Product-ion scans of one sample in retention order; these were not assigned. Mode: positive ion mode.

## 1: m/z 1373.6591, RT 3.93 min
MAJOR (15-50%): 212.1026 441.2520 534.2169 821.3347 916.4002
DOMINANT (above 50% of base peak): 229.1535 440.2494 934.4111 935.4159 1373.6572

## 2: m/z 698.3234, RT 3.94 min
MAJOR (15-50%): 120.0799 183.1501 211.1415 217.1319 230.1114 230.1580 245.1280 428.2120
DOMINANT (above 50% of base peak): 217.0818 229.1536

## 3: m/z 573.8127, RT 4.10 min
MAJOR (15-50%): 199.1447 217.1324 245.1270 425.2093 426.2153 426.7190 475.7462
DOMINANT (above 50% of base peak): 171.1493 474.7426 475.2449

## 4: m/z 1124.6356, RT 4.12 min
MAJOR (15-50%): 342.1802 455.2662 583.3226 584.3268 782.4632 927.4998 928.5017
DOMINANT (above 50% of base peak): 781.4597 926.4986 1124.6342

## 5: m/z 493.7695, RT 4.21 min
MAJOR (15-50%): 127.0850 235.1443 245.1284 252.1373 337.2234
DOMINANT (above 50% of base peak): 116.0709 136.0752 155.0827 183.1489 217.1340

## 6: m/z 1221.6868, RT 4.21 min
MINOR (4-15%): 230.1125 395.2672 849.5209 978.5753
MAJOR (15-50%): 583.3226 584.3303 828.4305 829.4272
DOMINANT (above 50% of base peak): 827.4226 1221.6887

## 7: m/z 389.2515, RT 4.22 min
MINOR (4-15%): 110.0719 120.0828 129.1031 130.0662 183.0930 205.1303 229.0972 233.1898 387.2294
DOMINANT (above 50% of base peak): 389.2508

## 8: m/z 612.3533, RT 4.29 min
MAJOR (15-50%): 120.0829 195.1159 342.1804 344.1815 455.2611
DOMINANT (above 50% of base peak): 171.1489 199.1089 199.1427 227.0993 583.3209

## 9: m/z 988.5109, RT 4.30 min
MINOR (4-15%): 120.0807 155.0784 230.1157 233.1424 244.1289 365.2185 480.2824 984.5004 986.5151
DOMINANT (above 50% of base peak): 988.5076

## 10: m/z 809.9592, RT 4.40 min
MINOR (4-15%): 167.1174 215.1361 228.1332 230.1100 264.1407 326.2072 459.2606
MAJOR (15-50%): 263.1368 361.1933
DOMINANT (above 50% of base peak): 360.1891

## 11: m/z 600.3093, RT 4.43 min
MAJOR (15-50%): 116.0699 129.0992 211.1420 247.1200 263.1372 273.1320 360.1909 361.1926
DOMINANT (above 50% of base peak): 183.1481 245.1370

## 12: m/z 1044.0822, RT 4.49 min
MINOR (4-15%): 246.1123 355.1607 455.2616 472.2840 584.3179 828.4293 1032.6060
MAJOR (15-50%): 583.3219 827.4263
DOMINANT (above 50% of base peak): 245.1127

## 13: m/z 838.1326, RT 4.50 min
MINOR (4-15%): 342.1801 453.2444 638.3525 653.3592 827.4253
MAJOR (15-50%): 197.1271 246.1157 340.1594 583.3207
DOMINANT (above 50% of base peak): 245.1127

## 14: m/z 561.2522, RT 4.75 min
MAJOR (15-50%): 229.1600 394.6967 398.6624 453.2156 475.7197 498.7225
DOMINANT (above 50% of base peak): 441.2136 525.2585 525.7623 561.2504

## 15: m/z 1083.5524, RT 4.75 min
MINOR (4-15%): 337.2214 719.3395 720.3371 1056.5549 1066.5310
MAJOR (15-50%): 312.1516 365.2154 609.3377 1055.5587
DOMINANT (above 50% of base peak): 1083.5513

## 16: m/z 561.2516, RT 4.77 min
MAJOR (15-50%): 183.1504 310.1472 430.1891 430.6801 441.7132 475.7207
DOMINANT (above 50% of base peak): 394.1870 441.2142 525.2637 561.2538

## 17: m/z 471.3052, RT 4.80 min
MAJOR (15-50%): 99.0813 120.0843 122.0593 172.0975 254.0981 302.1964 326.1239 420.3279 471.3032
DOMINANT (above 50% of base peak): 102.0916

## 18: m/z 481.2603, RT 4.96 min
MINOR (4-15%): 120.0778 168.1500 225.1619 227.0896 238.1139 273.0369 283.1702 307.2678 372.1057
DOMINANT (above 50% of base peak): 481.2604

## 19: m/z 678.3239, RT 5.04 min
MAJOR (15-50%): 155.0798 183.1460 229.1553 231.1093 326.1341 353.1269 622.0261 655.3202
DOMINANT (above 50% of base peak): 211.1445 325.1285

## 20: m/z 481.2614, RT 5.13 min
MINOR (4-15%): 84.9600 129.1025 172.1016 186.1128 215.0546 374.2213 391.2156 394.0263 419.0864
DOMINANT (above 50% of base peak): 481.2602

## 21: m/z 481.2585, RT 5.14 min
MINOR (4-15%): 146.0828 161.0958 163.0545 172.0978 244.1730 271.1399 307.0342 330.1133 356.1901
DOMINANT (above 50% of base peak): 481.2604

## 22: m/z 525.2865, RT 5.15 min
MINOR (4-15%): 84.0792 86.0943 106.0539 111.0908 187.1094 361.1858 375.1641 426.7299 520.3244
DOMINANT (above 50% of base peak): 525.2872

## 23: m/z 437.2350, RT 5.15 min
MINOR (4-15%): 143.0403 158.0125 168.0030 172.0933 255.1655
MAJOR (15-50%): 167.0599 177.1048 185.0751 280.1434
DOMINANT (above 50% of base peak): 437.2344

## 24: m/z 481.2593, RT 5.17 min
MINOR (4-15%): 90.9756 197.1265 208.0208 218.8050 229.1119 250.1808 298.1479 374.1084
MAJOR (15-50%): 172.0957
DOMINANT (above 50% of base peak): 481.2611

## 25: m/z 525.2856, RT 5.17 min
MINOR (4-15%): 110.0687 136.0814 180.0293 217.1196 228.9395 313.7617 397.1894 523.2804
MAJOR (15-50%): 226.1115
DOMINANT (above 50% of base peak): 525.2874

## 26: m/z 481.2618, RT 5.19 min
MINOR (4-15%): 115.0853 123.1153 129.1038 171.1924 172.0983 269.2555 447.3362
MAJOR (15-50%): 170.1910 311.2627
DOMINANT (above 50% of base peak): 481.2617

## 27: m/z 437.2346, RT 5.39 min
MINOR (4-15%): 77.0930 109.0638 163.0623 242.9603 435.3058
MAJOR (15-50%): 130.0830 173.0927 376.6907
DOMINANT (above 50% of base peak): 233.1914 437.2356

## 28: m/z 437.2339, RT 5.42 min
MINOR (4-15%): 86.0971 209.0917 257.1063 314.1431 360.7895
MAJOR (15-50%): 172.1001 178.0532 233.1908 435.2683
DOMINANT (above 50% of base peak): 437.2352

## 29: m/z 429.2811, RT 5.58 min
TRACE (below 4%): 87.0488 200.0934 201.0224 258.8528
MINOR (4-15%): 133.0666 172.0988 212.0860 296.0616 387.2362
DOMINANT (above 50% of base peak): 429.2820

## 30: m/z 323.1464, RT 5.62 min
MINOR (4-15%): 84.9579 111.0846 219.1039 237.1181 248.0132 260.0104 290.0188
MAJOR (15-50%): 251.1225 308.0356
DOMINANT (above 50% of base peak): 323.1466

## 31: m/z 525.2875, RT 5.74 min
MINOR (4-15%): 84.0811 129.1031 186.1246 198.2252 223.2039 294.2769 339.3039 425.3450 426.3444
DOMINANT (above 50% of base peak): 525.2874

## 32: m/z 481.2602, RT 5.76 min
MINOR (4-15%): 124.0948 151.0520 161.1009 164.1122 235.2088 247.0704 309.1872 372.2361 452.1882
DOMINANT (above 50% of base peak): 481.2622

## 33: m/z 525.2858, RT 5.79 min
MINOR (4-15%): 129.1018 186.1224 195.9978 198.2251 229.0608 293.2019 341.2109 358.1511 368.7083
DOMINANT (above 50% of base peak): 525.2861

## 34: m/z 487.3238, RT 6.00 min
MINOR (4-15%): 175.0919 218.0616 228.0719 249.1062 293.1612 325.9656 365.0757 386.6703
MAJOR (15-50%): 445.2755
DOMINANT (above 50% of base peak): 487.3218

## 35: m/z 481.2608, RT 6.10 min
MINOR (4-15%): 82.0754 87.0469 99.0438 109.1025 243.1286 243.2299
MAJOR (15-50%): 109.0294 145.0482 172.0948
DOMINANT (above 50% of base peak): 481.2614

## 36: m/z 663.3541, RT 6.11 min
TRACE (below 4%): 172.0952 364.9786 437.1968 438.1935 469.2144 474.7303 498.7967
MINOR (4-15%): 120.0800 501.3034
DOMINANT (above 50% of base peak): 663.3551

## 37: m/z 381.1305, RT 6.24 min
MINOR (4-15%): 165.0456 172.0787 193.0841 219.2141 243.2144 313.2056 331.2169 379.2512
MAJOR (15-50%): 219.1700
DOMINANT (above 50% of base peak): 381.1299

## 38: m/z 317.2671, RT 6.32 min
MAJOR (15-50%): 121.0993 235.0392 263.1349 307.1604
DOMINANT (above 50% of base peak): 245.1205 261.0768 279.0899 281.1424 291.1238 297.0984

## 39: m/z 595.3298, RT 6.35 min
MINOR (4-15%): 318.1434 323.1541 354.1678 355.1654
MAJOR (15-50%): 317.1428 336.1566 539.2678 595.3286
DOMINANT (above 50% of base peak): 335.1522 353.1626

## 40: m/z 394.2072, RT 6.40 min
MAJOR (15-50%): 118.9635 269.9807 354.1690
DOMINANT (above 50% of base peak): 162.0033 164.1429 317.1409 335.1579 353.1620 377.3470 379.3188

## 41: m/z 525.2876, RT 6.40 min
MINOR (4-15%): 116.0734 190.1071 232.0159 233.1284 244.9488 245.7539 293.1412 305.2401 331.1784
DOMINANT (above 50% of base peak): 525.2856

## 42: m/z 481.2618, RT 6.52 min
MINOR (4-15%): 152.9578 163.1333 172.0962 173.9892 203.1048 209.1118 254.1207 254.8927 311.2600
DOMINANT (above 50% of base peak): 481.2626

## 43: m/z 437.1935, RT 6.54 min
DOMINANT (above 50% of base peak): 84.0848 158.0926 164.9282 173.1016 176.1487 195.1780 337.1867 339.2412 388.8553 437.1907

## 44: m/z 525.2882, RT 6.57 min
MINOR (4-15%): 64.9729 116.0841 197.1296 265.1075 292.1007 293.1208 303.1322 328.6779 331.1729
DOMINANT (above 50% of base peak): 525.2857

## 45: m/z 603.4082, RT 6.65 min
MINOR (4-15%): 213.0742 317.0521 329.1176 329.2023 354.2085 371.2321 424.1062 483.8778 561.3556
DOMINANT (above 50% of base peak): 603.4083

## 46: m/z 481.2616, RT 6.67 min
MINOR (4-15%): 106.0090 128.0335 251.1239 265.1365 265.1820 275.1587 285.1709 339.2903 381.0357
DOMINANT (above 50% of base peak): 481.2615

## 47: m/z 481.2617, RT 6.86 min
MINOR (4-15%): 83.0635 98.9727 172.0959 173.1026 182.0328 282.1512 286.1487 292.1755 349.2283
DOMINANT (above 50% of base peak): 481.2613

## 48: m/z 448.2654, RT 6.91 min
MINOR (4-15%): 271.0794 303.1595 393.2092 433.2053
MAJOR (15-50%): 249.1055 276.1223 336.1443 388.2509 389.2465
DOMINANT (above 50% of base peak): 448.2653

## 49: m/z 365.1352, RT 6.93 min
MINOR (4-15%): 107.0841 128.9871 141.0740 177.0863 260.9677 281.0801 297.1752 347.1598
MAJOR (15-50%): 105.0013
DOMINANT (above 50% of base peak): 365.1345

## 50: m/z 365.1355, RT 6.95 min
MINOR (4-15%): 162.1270 172.1014 177.0177 185.0137 203.1417 217.9886 244.9225
MAJOR (15-50%): 95.0861 105.0015
DOMINANT (above 50% of base peak): 365.1334

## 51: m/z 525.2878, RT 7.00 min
MINOR (4-15%): 98.0966 158.0827 172.0974 186.1104 251.1714 262.9629 366.1295 480.2385 523.3177
DOMINANT (above 50% of base peak): 525.2888

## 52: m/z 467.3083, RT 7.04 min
MINOR (4-15%): 99.0834 107.0471 195.0253 282.8795 355.1446 429.2883 447.2838
MAJOR (15-50%): 172.0969 187.1151
DOMINANT (above 50% of base peak): 467.3055

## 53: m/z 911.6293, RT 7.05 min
TRACE (below 4%): 262.1606 308.1642 339.2892 395.0614 421.1274 433.7686 556.2794 805.3425
MINOR (4-15%): 864.0788
DOMINANT (above 50% of base peak): 911.6270

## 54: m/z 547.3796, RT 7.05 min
MINOR (4-15%): 101.0600 197.0124 291.1314 297.1675 334.1375 345.2130 358.1139 371.7610 435.2520
DOMINANT (above 50% of base peak): 547.3739

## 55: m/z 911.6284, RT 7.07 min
MINOR (4-15%): 172.1003 226.9511 289.1647 371.1558 386.1750 405.1727 441.2110 466.1467 753.3367
DOMINANT (above 50% of base peak): 911.6285

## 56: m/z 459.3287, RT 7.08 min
TRACE (below 4%): 259.1281 274.1749 369.2626 420.6831
MINOR (4-15%): 118.0715 172.0962 181.8987 240.0826 313.2020
DOMINANT (above 50% of base peak): 459.3276

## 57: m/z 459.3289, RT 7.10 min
MINOR (4-15%): 115.0392 221.1255 230.1967 232.1824 254.1077 257.1224 399.2923 413.1741 425.1428
DOMINANT (above 50% of base peak): 459.3296

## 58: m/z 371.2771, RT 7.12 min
MINOR (4-15%): 107.0875 115.0604 129.0707 133.0989 159.1165 166.9176 255.1626 328.2313 369.2547
DOMINANT (above 50% of base peak): 371.2785

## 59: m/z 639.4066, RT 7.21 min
TRACE (below 4%): 86.0963 88.9789 169.1000 178.0612 297.0612 301.1430 326.9216 477.9886
MINOR (4-15%): 359.2176
DOMINANT (above 50% of base peak): 639.4064

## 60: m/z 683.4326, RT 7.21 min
MINOR (4-15%): 83.0490 114.0902 191.0346 218.9229 405.3326 413.2549 432.0274 445.7065 514.2172
DOMINANT (above 50% of base peak): 683.4344

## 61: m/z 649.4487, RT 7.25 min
TRACE (below 4%): 112.0525 117.0734 183.1473 254.0967 309.0753 313.2234 315.1895
MINOR (4-15%): 172.0934 372.1687
DOMINANT (above 50% of base peak): 649.4500

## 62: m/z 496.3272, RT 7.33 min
TRACE (below 4%): 96.0966 148.9825 158.1275 304.1514 447.2873
MINOR (4-15%): 133.0851 172.1001 254.0999 390.2477
DOMINANT (above 50% of base peak): 496.3278

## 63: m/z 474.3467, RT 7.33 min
MINOR (4-15%): 87.0442 117.0885 138.0541 157.0669 172.0960 197.1210 304.1483 305.1554 414.2614
DOMINANT (above 50% of base peak): 474.3464

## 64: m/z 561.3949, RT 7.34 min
MINOR (4-15%): 133.0828 154.0892 228.0932 228.9345 301.1362 301.1796 303.2668 333.2394
MAJOR (15-50%): 327.2257
DOMINANT (above 50% of base peak): 561.3957

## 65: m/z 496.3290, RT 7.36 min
MINOR (4-15%): 107.0861 143.0951 169.0301 213.1148 240.0810 322.1612 371.1516 429.3498 479.2401
DOMINANT (above 50% of base peak): 496.3297

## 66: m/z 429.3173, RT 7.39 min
MINOR (4-15%): 201.0617 209.0256 213.1032 217.9621 255.1784 274.0759 343.2140 345.1316
MAJOR (15-50%): 311.2928
DOMINANT (above 50% of base peak): 429.3167

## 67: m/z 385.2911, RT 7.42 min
MINOR (4-15%): 95.0898 97.1048 105.0695 119.0887 220.0890 299.1752 301.0934 303.7101 383.2202
DOMINANT (above 50% of base peak): 385.2935

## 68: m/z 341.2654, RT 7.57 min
MINOR (4-15%): 107.0846 111.0804 143.9858 159.0863 163.0755 291.9747 297.1644 317.1830 339.1604
DOMINANT (above 50% of base peak): 341.2643

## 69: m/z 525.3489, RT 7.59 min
TRACE (below 4%): 112.0231 281.1635 331.2006 343.2166 389.2534 390.2490 523.2663
MINOR (4-15%): 117.0900 172.0952
DOMINANT (above 50% of base peak): 525.3494

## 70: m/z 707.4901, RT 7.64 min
MINOR (4-15%): 97.1028 296.1846 317.1967 327.2280 343.2213 357.1776 382.2121 389.2314 563.1074
DOMINANT (above 50% of base peak): 707.4924

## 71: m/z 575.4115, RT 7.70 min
TRACE (below 4%): 132.0758 137.0470 173.0759 297.2599 301.1431 338.2057 468.2774 572.5620 573.3477
DOMINANT (above 50% of base peak): 575.4123

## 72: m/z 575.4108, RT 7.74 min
MINOR (4-15%): 86.0612 127.0417 203.1019 262.1476 287.2053 291.1941 301.1365 437.2363 572.3310
DOMINANT (above 50% of base peak): 575.4125

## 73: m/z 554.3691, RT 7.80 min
TRACE (below 4%): 440.2301 505.3299
MINOR (4-15%): 117.0939 201.0083 216.1365 234.1482 308.1465 389.2467 469.3297
DOMINANT (above 50% of base peak): 554.3704

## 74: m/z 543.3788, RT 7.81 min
MAJOR (15-50%): 87.0451 117.0902 175.1332 313.1971 331.2086 449.2896 505.3369 506.3342
DOMINANT (above 50% of base peak): 389.2540 447.2910

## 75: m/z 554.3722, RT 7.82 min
TRACE (below 4%): 117.0915 172.0962 214.1261 235.1543 308.1468 327.2355 331.1998 389.2451 529.3644
DOMINANT (above 50% of base peak): 554.3692

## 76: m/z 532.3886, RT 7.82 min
MAJOR (15-50%): 99.0801 105.0738 115.0734 175.1350 254.0971 255.0985 304.1611 343.2165
DOMINANT (above 50% of base peak): 117.0913 532.3872

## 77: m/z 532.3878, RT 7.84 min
MAJOR (15-50%): 87.0447 99.0784 108.0847 117.0922 175.1326 186.1132 233.1722
DOMINANT (above 50% of base peak): 172.0990 254.0971 532.3902

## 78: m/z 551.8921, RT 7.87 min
MAJOR (15-50%): 175.1301 301.1420 313.1963
DOMINANT (above 50% of base peak): 117.0900 280.1581 308.1457 331.2130 389.2456 447.2940 549.3373

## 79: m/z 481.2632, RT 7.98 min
MINOR (4-15%): 107.0554 163.1147 172.0966 184.8895 195.0976 231.1720 343.2347 366.2132 454.1735
DOMINANT (above 50% of base peak): 481.2618

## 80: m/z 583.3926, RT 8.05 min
TRACE (below 4%): 313.2101 331.2098 448.2853 505.3382
MINOR (4-15%): 184.8883 233.1736 369.2105 389.2549 447.2902
DOMINANT (above 50% of base peak): 583.3928

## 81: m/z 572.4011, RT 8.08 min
MAJOR (15-50%): 117.0912 331.2122 390.2464 448.2987 563.3743 570.3162
DOMINANT (above 50% of base peak): 389.2503 447.2943 505.3350 569.3140

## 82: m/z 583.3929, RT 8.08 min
TRACE (below 4%): 133.1153 254.0987 273.1646 331.2084 343.2259 371.2251 389.2530 448.3043
MINOR (4-15%): 447.2916
DOMINANT (above 50% of base peak): 583.3925

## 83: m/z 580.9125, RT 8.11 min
MAJOR (15-50%): 117.0863 172.0999 175.1340 233.1755 331.2133 448.3280 505.3352 564.3810
DOMINANT (above 50% of base peak): 389.2531 447.2906

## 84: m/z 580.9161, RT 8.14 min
MAJOR (15-50%): 102.0578 140.0715 150.0963 172.1011 184.8926 331.2126
DOMINANT (above 50% of base peak): 389.2513 447.2972 505.3421 579.3594

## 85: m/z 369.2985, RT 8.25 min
MINOR (4-15%): 86.0964 95.0875 109.1024 109.9855 111.0429 142.0273 217.0068 272.1743 327.2248
DOMINANT (above 50% of base peak): 369.2950

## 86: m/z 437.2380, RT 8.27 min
MINOR (4-15%): 89.0860 96.9268 125.1069 155.9584 184.8883 238.9619 242.1033 253.8756 306.1685
DOMINANT (above 50% of base peak): 437.2362

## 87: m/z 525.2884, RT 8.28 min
MINOR (4-15%): 184.8916 184.9519 203.0684 254.1024 363.0450 474.2075 486.5104 504.5189
MAJOR (15-50%): 523.3159
DOMINANT (above 50% of base peak): 525.2892

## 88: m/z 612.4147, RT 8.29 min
TRACE (below 4%): 212.0632 304.7961 340.2068 447.3081 451.3824 505.3414 610.3678
MINOR (4-15%): 389.2507 487.3321
DOMINANT (above 50% of base peak): 612.4139

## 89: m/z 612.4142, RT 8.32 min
TRACE (below 4%): 117.0974 184.8897 301.1356 313.1933 331.2121 447.2892 448.3156 505.3395 563.3713
DOMINANT (above 50% of base peak): 612.4139

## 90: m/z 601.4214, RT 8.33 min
MAJOR (15-50%): 331.2086 506.3357 527.3040
DOMINANT (above 50% of base peak): 117.0902 267.1262 323.1852 389.2511 447.2916 505.3329 563.3799

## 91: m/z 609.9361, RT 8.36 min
MAJOR (15-50%): 255.1562 371.2363 425.2955 505.3291 550.3333 563.3812 608.3753
DOMINANT (above 50% of base peak): 184.8876 389.2476 447.2920

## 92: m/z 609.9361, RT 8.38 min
MAJOR (15-50%): 331.2119 448.2977 602.9901
DOMINANT (above 50% of base peak): 117.0923 184.8874 186.1218 389.2544 447.2941 505.3354 563.3853

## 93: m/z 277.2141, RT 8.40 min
MINOR (4-15%): 91.0594 123.0831 132.9962 137.9425 150.0276 167.9934 191.9759 235.1761 248.0941
DOMINANT (above 50% of base peak): 149.0233

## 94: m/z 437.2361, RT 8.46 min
MINOR (4-15%): 90.9778 109.1015 184.8880 203.0601 229.0737 239.9494 240.0818 269.1496 324.1823
DOMINANT (above 50% of base peak): 437.2362

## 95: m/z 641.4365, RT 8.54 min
TRACE (below 4%): 162.9123 186.1300 284.8094 444.3075 447.2971 505.3329 564.3718 635.6667
MINOR (4-15%): 389.2521
DOMINANT (above 50% of base peak): 641.4353

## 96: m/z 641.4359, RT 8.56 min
TRACE (below 4%): 157.1017 175.1316 184.8919 331.2081 389.2509 447.2910 563.3888 564.3748
MINOR (4-15%): 117.0926
DOMINANT (above 50% of base peak): 641.4357

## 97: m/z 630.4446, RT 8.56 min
MAJOR (15-50%): 175.1335 313.1978 371.2438 429.2800 563.3770 564.3763
DOMINANT (above 50% of base peak): 117.0908 389.2527 447.2944 505.3379

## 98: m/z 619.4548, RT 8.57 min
MAJOR (15-50%): 115.0762 233.1740 331.9530 393.9721 413.9788 455.9847 475.9945 477.9897 558.0222
DOMINANT (above 50% of base peak): 540.0076

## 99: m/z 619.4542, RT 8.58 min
MAJOR (15-50%): 117.0918 175.1326 331.9540 393.9738 415.9776 455.9910 475.9987 477.9910 558.0199
DOMINANT (above 50% of base peak): 540.0080

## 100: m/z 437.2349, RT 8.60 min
MINOR (4-15%): 98.9176 102.0660 157.8933 184.8859 186.1164 215.2189 251.0650 266.0575 301.1671
DOMINANT (above 50% of base peak): 437.2367

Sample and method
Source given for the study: environmental samples
Instrument: maXis
Preparation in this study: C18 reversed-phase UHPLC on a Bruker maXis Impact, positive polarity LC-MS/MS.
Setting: cave
Material: bacterial isolate
Data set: Cave Bacteria Metabolic Profiling
